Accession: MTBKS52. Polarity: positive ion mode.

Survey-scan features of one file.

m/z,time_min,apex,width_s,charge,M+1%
546.357,13.17,1.7e1,7,-,-
112.522,13.17,3.0e1,8,-,-
100.018,13.17,1.4e1,5,-,-
140.960,13.17,1.4e1,6,-,-
435.229,13.21,5.5e1,4,-,-
184.987,13.21,5.4e1,5,-,-
110.021,13.21,2.0e1,9,-,-
154.964,13.21,1.5e1,5,-,-
457.206,13.23,5.4e1,18,-,-
515.293,13.23,2.5e1,8,-,-
417.218,13.23,7.6e1,9,-,-
100.016,13.23,1.4e1,13,-,-
435.219,13.24,5.3e1,10,-,-
243.876,13.24,2.1e1,3,-,-
223.984,13.24,2.0e1,4,-,-
117.963,13.24,1.5e1,12,-,-
165.986,13.25,2.3e1,7,-,-
142.996,13.25,1.5e1,6,-,-
110.024,13.26,2.0e1,4,-,-
591.051,13.26,1.4e1,6,-,-
491.143,13.27,3.8e1,9,1,35
418.222,13.27,2.7e1,4,-,-
779.404,13.27,1.6e1,5,-,-
263.226,13.28,3.6e1,7,-,-
140.996,13.28,3.8e1,9,-,-
158.964,13.28,2.8e1,7,-,-
223.988,13.28,1.8e1,4,-,-
141.000,13.31,3.4e1,4,-,-
115.971,13.31,2.9e1,16,-,-
418.227,13.31,2.0e1,6,-,-
243.882,13.32,2.8e1,4,-,-
110.025,13.32,1.8e1,4,-,-
436.241,13.32,1.6e1,3,-,-
184.983,13.33,5.3e1,7,-,-
145.958,13.34,1.7e1,4,-,-
354.264,13.37,3.9e1,7,-,-
779.401,13.37,2.2e1,5,-,-
141.961,13.38,2.4e1,7,-,-
184.987,13.39,5.6e1,13,-,-
483.244,13.39,3.8e1,3,-,-
141.988,13.39,3.6e1,11,-,-
113.968,13.39,2.4e1,4,-,-
565.157,13.39,1.5e1,7,-,-
839.440,13.39,1.7e1,6,-,-
137.968,13.39,1.6e1,5,-,-
115.967,13.40,2.4e1,6,-,-
140.995,13.41,3.9e1,5,-,-
435.232,13.42,2.4e1,13,-,-
165.986,13.42,1.8e1,6,-,-
139.991,13.45,7.4e1,28,-,-
539.149,13.45,6.1e1,3,-,-
143.962,13.45,5.4e1,21,-,-
466.241,13.45,3.8e1,5,-,-
113.970,13.45,2.0e1,4,-,-
110.021,13.45,1.8e1,3,-,-
184.984,13.46,5.1e1,11,-,-
509.255,13.46,4.6e1,4,-,-
158.961,13.46,2.4e1,4,-,-
145.953,13.46,1.7e1,7,-,-
541.146,13.47,3.8e1,6,-,-
524.345,13.47,3.0e1,6,-,-
338.267,13.47,2.8e1,7,-,-
531.231,13.48,2.7e1,5,-,-
139.992,13.50,5.9e1,7,-,-
531.242,13.50,3.2e1,5,-,-
578.142,13.50,2.4e1,5,-,-
711.145,13.50,1.6e1,3,-,-
491.249,13.51,7.0e1,15,-,-
540.149,13.51,3.5e1,4,-,-
112.521,13.51,2.8e1,30,-,-
418.225,13.51,1.5e1,4,-,-
313.246,13.52,2.5e1,5,-,-
243.883,13.52,2.5e1,7,-,-
290.596,13.54,3.3e1,8,-,-
263.229,13.54,2.4e1,4,-,-
491.244,13.55,7.4e1,8,-,-
270.088,13.56,6.1e1,12,-,-
599.363,13.56,2.1e1,3,-,-
538.169,13.56,1.8e1,4,-,-
115.970,13.56,3.6e1,23,-,-
145.956,13.56,2.2e1,5,-,-
138.981,13.56,1.4e1,6,-,-
376.300,13.56,1.3e1,6,-,-
302.969,13.57,6.4e1,17,-,-
965.459,13.57,5.8e1,9,-,-
966.445,13.57,2.9e1,10,-,-
484.238,13.57,2.4e1,6,-,-
565.168,13.57,1.7e1,5,-,-
101.077,13.58,3.1e1,10,-,-
186.971,13.58,2.6e1,5,-,-
142.996,13.58,1.9e1,4,-,-
839.420,13.58,1.7e1,8,-,-
541.155,13.59,4.8e1,7,-,-
182.964,13.59,3.1e1,7,-,-
917.434,13.59,2.6e1,7,-,-
1023.365,13.59,1.5e1,10,-,-
616.385,13.60,1.9e1,3,-,-
184.986,13.61,5.2e1,3,-,-
304.962,13.61,2.6e1,13,-,-
987.432,13.61,2.3e1,5,-,-
529.354,13.61,1.7e1,5,-,-
580.157,13.61,1.6e1,4,-,-
300.973,13.61,1.6e1,4,-,-
291.105,13.61,1.6e1,5,-,-
511.191,13.61,2.4e1,2,-,-
466.242,13.62,6.1e1,7,-,-
473.237,13.62,5.0e1,4,-,-
538.160,13.62,2.2e1,3,-,-
145.959,13.63,2.3e1,4,-,-
506.232,13.64,5.3e1,5,-,-
541.156,13.64,5.1e1,8,-,-
435.226,13.64,2.7e1,4,-,-
184.982,13.67,6.3e1,3,-,-
633.380,13.67,2.0e1,4,-,-
158.962,13.67,1.7e1,7,-,-
270.091,13.67,4.7e1,7,-,-
184.987,13.69,5.3e1,5,-,-
141.958,13.69,2.0e1,5,-,-
223.987,13.70,2.1e1,10,-,-
165.990,13.70,1.8e1,7,-,-
418.225,13.72,4.3e1,10,-,-
263.229,13.73,3.8e1,11,-,-
145.960,13.74,2.7e1,6,-,-
186.978,13.75,3.5e1,11,-,-
140.995,13.77,4.2e1,8,-,-
546.340,13.77,2.8e1,5,-,-
110.023,13.78,2.4e1,19,-,-
743.409,13.78,1.6e1,10,-,-
563.356,13.78,2.8e1,8,-,-
112.520,13.78,2.8e1,15,-,-
182.967,13.79,3.2e1,10,-,-
545.351,13.80,5.1e1,6,-,-
491.145,13.80,3.1e1,4,-,-
633.346,13.80,1.7e1,3,-,-
182.963,13.81,3.4e1,7,-,-
141.988,13.81,3.4e1,5,-,-
243.875,13.83,3.4e1,5,-,-
280.251,13.83,2.7e1,3,-,-
517.345,13.83,1.4e1,4,-,-
100.513,13.84,5.9e1,123,-,-
243.879,13.85,4.8e1,13,-,-
113.019,13.86,3.5e1,52,-,-
599.380,13.89,1.5e1,3,-,-
491.140,13.90,3.3e1,3,-,-
113.972,13.90,1.8e1,5,-,-
115.967,13.91,2.5e1,9,-,-
145.954,13.91,2.2e1,3,-,-
245.877,13.91,1.9e1,11,-,-
143.961,13.92,6.0e1,13,-,-
110.024,13.93,1.7e1,6,-,-
571.442,13.94,2.2e1,7,-,-
897.416,13.96,1.5e1,4,-,-
101.509,13.97,1.5e1,4,-,-
139.992,13.98,7.8e1,13,-,-
491.134,13.98,1.7e1,4,-,-
634.368,13.98,1.7e1,5,-,-
101.013,13.98,1.4e1,14,-,-
352.308,13.99,4.2e1,3,-,-
599.371,14.00,6.4e1,4,-,-
615.369,14.00,3.5e1,6,-,-
618.375,14.00,1.7e1,6,-,-
184.984,14.00,7.3e1,19,-,-
616.365,14.00,4.0e1,4,-,-
223.985,14.01,1.9e1,4,-,-
145.956,14.02,2.0e1,11,-,-
186.978,14.03,3.8e1,13,-,-
100.016,14.03,1.8e1,26,-,-
140.997,14.04,5.1e1,13,-,-
263.227,14.05,5.8e1,3,-,-
571.425,14.05,1.8e1,9,-,-
110.023,14.05,1.8e1,10,-,-
101.513,14.05,1.5e1,4,-,-
263.231,14.07,8.0e1,4,-,-
245.222,14.07,2.7e1,6,-,-
284.905,14.07,2.0e1,6,-,-
138.976,14.07,1.5e1,4,-,-
141.985,14.08,4.2e1,7,-,-
112.522,14.08,3.2e1,12,-,-
338.267,14.08,2.6e1,7,-,-
264.230,14.08,2.3e1,6,-,-
223.981,14.08,2.2e1,5,-,-
241.873,14.08,1.5e1,3,-,-
355.267,14.09,4.1e1,5,-,-
139.989,14.10,7.8e1,6,-,-
417.222,14.11,5.3e1,4,1,29
243.877,14.11,3.3e1,8,-,-
397.362,14.11,3.8e1,3,-,-
101.077,14.11,2.5e1,13,-,-
139.993,14.12,6.9e1,5,-,-
726.569,14.12,2.3e1,4,-,-
639.086,14.13,1.7e1,5,-,-
109.107,14.14,2.2e1,6,-,-
600.375,14.15,6.6e1,5,1,61
610.320,14.15,5.7e1,3,-,-
332.129,14.15,4.8e1,5,-,-
339.134,14.15,4.6e1,3,-,-
243.203,14.15,3.7e1,6,-,-
182.962,14.15,3.3e1,10,-,-
101.074,14.15,3.1e1,6,-,-
947.438,14.15,2.0e1,3,-,-
179.141,14.15,1.7e1,10,-,-
109.104,14.16,3.0e1,5,-,-
209.149,14.16,2.7e1,3,-,-
611.331,14.16,2.6e1,4,-,-
137.135,14.16,2.1e1,3,-,-
679.368,14.17,1.5e1,5,-,-
284.899,14.17,1.4e1,5,-,-
1046.519,14.18,5.6e1,4,-,-
1048.535,14.19,4.0e1,4,-,-
537.156,14.19,1.4e1,4,-,-
716.405,14.21,2.4e1,4,-,-
1145.622,14.21,1.7e1,4,-,-
764.321,14.22,5.6e1,5,-,-
425.265,14.22,4.7e1,4,-,-
750.384,14.22,4.2e1,8,-,-
726.844,14.22,2.3e1,3,-,-
1579.635,14.22,2.1e1,5,-,-
1960.901,14.22,1.5e1,6,-,-
806.324,14.22,8.2e1,4,-,-
749.371,14.22,7.3e1,4,1,47
765.340,14.22,6.6e1,5,-,-
1250.543,14.22,4.5e1,7,-,-
812.479,14.22,4.4e1,4,-,-
661.296,14.22,4.4e1,3,-,-
798.472,14.22,3.8e1,5,-,-
766.327,14.22,3.8e1,2,-,-
489.331,14.22,3.5e1,3,-,-
737.863,14.22,3.5e1,6,-,-
609.319,14.22,3.3e1,6,-,-
587.300,14.22,2.8e1,5,-,-
483.238,14.22,2.6e1,4,-,-
1478.702,14.22,2.4e1,6,-,-
779.396,14.22,2.3e1,5,-,-
742.877,14.22,2.2e1,4,-,-
488.324,14.22,1.7e1,5,-,-
738.367,14.23,8.0e1,6,2,93
487.310,14.23,4.7e1,4,-,-
1450.762,14.23,4.6e1,4,-,-
867.246,14.23,4.3e1,6,-,-
383.177,14.23,4.1e1,7,2,45
1451.272,14.23,3.1e1,6,-,-
1093.532,14.23,2.1e1,5,-,-
165.987,14.23,1.8e1,23,-,-
513.358,14.24,6.3e1,5,-,-
649.350,14.24,4.6e1,8,-,-
726.348,14.24,4.2e1,6,-,-
715.417,14.24,2.5e1,7,-,-
832.251,14.24,2.0e1,4,-,-
691.352,14.25,5.8e1,5,-,-
140.994,14.25,2.7e1,6,-,-
656.354,14.25,1.8e1,4,-,-
382.681,14.25,1.4e1,7,-,-
649.360,14.26,5.2e1,8,-,-
701.315,14.26,3.9e1,7,-,-
650.352,14.26,3.8e1,7,-,-
834.218,14.26,1.5e1,3,-,-
768.329,14.27,6.1e1,8,-,-
626.776,14.27,4.4e1,4,1,37
569.290,14.27,2.8e1,7,-,-
771.326,14.27,2.8e1,5,-,-
1215.606,14.27,2.5e1,6,-,-
165.986,14.27,1.8e1,3,-,-
1193.630,14.27,8.0e1,5,1,73
1249.546,14.27,7.7e1,8,-,-
769.331,14.27,5.7e1,8,-,-
417.219,14.27,4.2e1,5,-,-
483.243,14.27,3.7e1,3,-,-
397.351,14.27,2.4e1,4,-,-
139.989,14.28,7.1e1,7,-,-
561.291,14.28,5.4e1,3,-,-
1251.537,14.28,4.8e1,8,1,54
1250.568,14.28,4.5e1,5,-,-
261.216,14.28,2.9e1,3,-,-
254.076,14.28,2.8e1,7,-,-
374.287,14.28,2.7e1,3,-,-
506.233,14.29,5.9e1,6,-,-
254.083,14.29,3.0e1,4,-,-
315.178,14.29,1.6e1,3,-,-
816.322,14.30,3.6e1,4,1,73
562.794,14.30,2.8e1,3,-,-
632.367,14.30,1.8e1,4,-,-
573.357,14.31,6.6e1,3,-,-
583.374,14.31,6.6e1,4,-,-
317.199,14.31,3.6e1,5,-,-
110.021,14.31,1.7e1,8,-,-
181.123,14.31,1.4e1,3,-,-
673.379,14.32,5.4e1,3,1,47
597.361,14.32,3.7e1,4,-,-
580.534,14.32,1.5e1,2,-,-
243.876,14.33,3.7e1,8,-,-
112.519,14.33,2.8e1,15,-,-
245.873,14.33,2.1e1,5,-,-
1023.380,14.33,2.0e1,4,-,-
484.240,14.34,2.0e1,5,-,-
427.234,14.34,1.6e1,4,-,-
223.989,14.35,2.4e1,9,-,-
100.016,14.35,2.0e1,17,-,-
111.524,14.36,6.3e1,111,-,-
290.601,14.38,5.2e1,3,-,-
291.099,14.38,1.8e1,6,-,-
594.542,14.38,1.4e1,3,-,-
443.317,14.38,1.3e1,4,-,-
1021.359,14.39,4.4e1,4,-,-
506.448,14.39,1.7e1,5,-,-
141.988,14.40,3.4e1,6,-,-
433.210,14.40,2.3e1,4,-,-
538.152,14.41,2.9e1,8,-,-
337.263,14.41,2.0e1,4,-,-
580.156,14.41,1.5e1,3,-,-
450.234,14.42,1.8e1,5,-,-
687.080,14.42,1.7e1,4,-,-
685.080,14.43,2.5e1,6,-,-
184.984,14.43,6.6e1,19,-,-
1043.335,14.43,1.6e1,4,-,-
304.961,14.44,1.6e1,4,-,-
580.529,14.45,1.6e1,6,-,-
270.587,14.46,4.8e1,4,-,-
484.237,14.46,3.1e1,5,-,-
115.971,14.46,2.3e1,12,-,-
600.357,14.46,1.6e1,4,-,-
578.152,14.47,3.8e1,9,-,-
269.088,14.47,3.1e1,9,-,-
640.070,14.47,1.6e1,6,-,-
140.999,14.48,4.3e1,25,-,-
291.599,14.48,3.7e1,9,-,-
374.281,14.48,2.1e1,4,-,-
493.177,14.48,2.0e1,4,-,-
1024.385,14.49,2.4e1,6,-,-
270.591,14.50,5.2e1,3,-,-
542.152,14.50,5.1e1,3,-,-
947.450,14.50,4.7e1,16,1,39
527.208,14.50,3.1e1,4,-,-
245.868,14.50,1.9e1,3,-,-
353.312,14.50,1.8e1,5,-,-
292.104,14.50,1.5e1,6,-,-
291.593,14.51,2.8e1,4,-,-
780.238,14.51,1.7e1,4,-,-
492.439,14.51,1.4e1,13,-,-
1021.372,14.52,7.4e1,14,1,54
503.194,14.52,3.9e1,9,-,-
536.148,14.52,3.8e1,5,-,-
1019.370,14.52,3.0e1,7,-,-
290.597,14.53,6.1e1,19,-,-
182.959,14.53,2.8e1,8,-,-
632.562,14.53,2.0e1,3,-,-
705.415,14.53,1.8e1,6,-,-
142.993,14.53,1.6e1,5,-,-
580.539,14.53,1.6e1,4,-,-
681.444,14.53,1.6e1,3,-,-
564.500,14.53,1.4e1,5,-,-
548.480,14.53,1.4e1,3,-,-
1077.290,14.53,1.3e1,4,-,-
223.987,14.54,2.8e1,7,-,-
144.984,14.54,2.1e1,4,-,-
600.370,14.54,2.0e1,3,-,-
758.449,14.54,3.1e1,5,-,-
687.073,14.54,2.3e1,4,-,-
538.143,14.54,2.3e1,5,-,-
540.651,14.54,1.7e1,5,-,-
576.505,14.54,1.6e1,5,-,-
731.380,14.55,2.0e1,3,-,-
417.219,14.55,1.9e1,10,-,-
618.541,14.55,1.6e1,5,-,-
142.998,14.55,1.4e1,4,-,-
502.193,14.56,4.9e1,17,2,54
592.546,14.56,1.8e1,6,-,-
570.297,14.56,1.3e1,3,-,-
511.197,14.57,4.9e1,15,-,-
592.535,14.57,2.5e1,5,-,-
1025.387,14.57,2.2e1,7,-,-
512.694,14.57,2.0e1,3,-,-
510.181,14.57,1.6e1,8,-,-
604.531,14.57,1.5e1,5,-,-
531.372,14.58,1.4e1,4,-,-
302.970,14.59,5.2e1,16,-,-
186.980,14.59,3.2e1,11,-,-
101.076,14.59,2.9e1,7,-,-
312.254,14.60,6.0e1,7,-,-
143.963,14.60,4.7e1,3,-,-
512.199,14.60,3.2e1,5,-,-
679.369,14.60,2.5e1,11,-,-
513.201,14.60,2.0e1,6,-,-
967.472,14.61,5.4e1,15,-,-
536.149,14.61,2.5e1,2,-,-
508.443,14.61,2.4e1,5,-,-
1043.336,14.61,2.2e1,5,-,-
636.593,14.61,1.6e1,4,-,-
270.586,14.62,4.2e1,4,-,-
1024.367,14.62,3.4e1,9,-,-
594.553,14.62,1.8e1,6,-,-
243.877,14.63,3.2e1,11,-,-
809.273,14.63,2.4e1,3,-,-
482.433,14.63,1.5e1,6,-,-
352.303,14.64,5.5e1,5,-,-
615.369,14.64,1.6e1,3,-,-
589.202,14.65,4.1e1,3,-,-
433.208,14.65,4.0e1,4,-,-
873.458,14.65,1.7e1,4,-,-
550.503,14.65,1.5e1,4,-,-
539.488,14.65,1.3e1,4,-,-
